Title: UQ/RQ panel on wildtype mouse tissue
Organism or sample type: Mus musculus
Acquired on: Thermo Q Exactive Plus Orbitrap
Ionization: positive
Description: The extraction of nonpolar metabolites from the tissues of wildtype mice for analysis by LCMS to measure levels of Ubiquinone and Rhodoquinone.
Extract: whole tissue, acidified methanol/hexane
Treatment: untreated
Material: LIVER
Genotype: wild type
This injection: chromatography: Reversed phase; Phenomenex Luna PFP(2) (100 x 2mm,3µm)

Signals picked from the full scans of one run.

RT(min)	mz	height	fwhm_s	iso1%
9.76	782.867	7.6e4	4	-
9.76	904.470	6.7e4	1	-
9.76	794.569	9.1e4	5	-
9.76	813.020	8.7e4	1	-
9.76	870.474	6.6e4	1	78
9.76	782.330	6.0e4	7	-
9.77	812.491	8.3e4	1	-
9.77	917.465	7.5e4	2	-
9.77	706.534	7.1e4	8	-
9.77	792.547	6.2e5	19	-
9.77	827.514	8.2e4	2	-
9.77	943.466	7.4e4	1	-
9.77	778.554	6.8e4	1	-
9.77	764.293	1.6e5	8	45
9.77	813.670	1.0e5	6	-
9.77	790.014	8.0e4	2	-
9.77	882.482	7.7e4	2	-
9.77	813.009	9.3e4	8	-
9.77	831.588	6.6e4	2	-
9.77	764.234	2.0e5	11	-
9.77	892.481	6.6e4	1	-
9.78	803.499	9.5e4	1	-
9.78	818.445	8.0e4	2	-
9.78	814.687	6.6e4	13	-
9.78	790.537	3.3e6	37	50
9.78	801.007	1.1e5	13	-
9.78	772.589	7.7e4	14	-
9.79	866.447	6.8e4	1	-
9.79	908.492	6.2e4	1	-
9.79	800.500	1.2e5	11	-
9.79	813.508	1.6e5	13	-
9.79	838.575	6.8e4	5	-
9.79	967.385	6.6e4	2	-
9.79	991.393	6.3e4	1	-
9.79	880.451	7.6e4	1	-
9.79	852.446	6.6e4	1	-
9.80	791.980	2.3e5	10	-
9.80	858.426	2.0e5	1	-
9.80	651.529	7.7e4	15	-
9.80	649.519	1.9e5	18	-
9.81	650.521	9.2e4	17	-
9.81	991.453	6.3e4	1	-
9.81	786.601	9.7e5	11	-
9.81	858.415	1.9e5	3	-
9.81	899.475	1.2e5	10	82
9.82	881.442	7.0e4	2	-
9.82	865.447	6.4e4	1	-
9.82	876.462	7.1e4	1	-
9.82	852.418	7.0e4	4	-
9.83	897.474	1.0e5	4	-
9.83	880.432	1.3e5	9	-
9.84	854.416	7.3e5	7	55
9.84	896.463	1.7e5	9	65
9.84	873.466	1.4e5	9	-
9.84	913.450	9.3e4	11	-
9.84	882.436	8.3e4	3	-
9.84	941.488	9.9e4	11	-
9.84	898.473	1.5e5	10	-
9.85	872.464	2.3e5	9	-
9.85	988.465	1.3e5	11	57
9.86	820.432	8.6e4	8	-
9.86	931.441	6.7e4	11	-
9.87	762.597	1.0e5	8	-
9.87	858.414	1.0e5	1	-
9.88	859.537	9.8e4	54	-
9.88	830.419	7.5e4	9	60
9.88	989.468	7.3e4	4	-
9.88	992.475	7.6e4	11	-
9.89	990.468	1.3e5	11	-
9.89	991.439	7.0e4	4	-
9.89	907.425	7.3e4	10	-
9.89	933.430	7.2e4	12	52
9.89	858.409	7.1e4	1	-
9.89	967.379	6.9e4	8	-
9.90	818.429	1.0e5	10	52
9.92	965.381	6.6e4	10	-
9.98	904.599	7.1e4	5	-
9.98	820.589	6.2e4	5	-
9.99	802.486	7.0e4	1	-
10.00	916.533	6.8e4	4	60
10.00	940.527	2.4e5	4	59
10.00	964.527	1.6e5	4	55
10.00	966.540	1.0e5	4	43
10.01	910.553	8.7e4	5	-
10.01	862.524	6.0e4	4	58
10.02	812.506	4.8e5	4	-
10.02	907.519	8.5e4	5	78
10.02	854.568	2.9e5	5	-
10.02	882.502	9.9e4	18	-
10.02	856.581	9.3e4	3	-
10.02	883.521	6.3e4	16	-
10.02	804.552	1.4e6	5	-
10.02	828.551	1.1e6	5	54
10.02	787.496	8.4e5	1	38
10.02	763.505	3.3e5	5	-
10.02	872.543	2.2e5	3	53
10.02	896.543	1.6e5	3	-
10.02	881.516	1.5e5	5	-
10.02	944.445	8.9e4	1	52
10.02	911.561	6.6e4	4	-
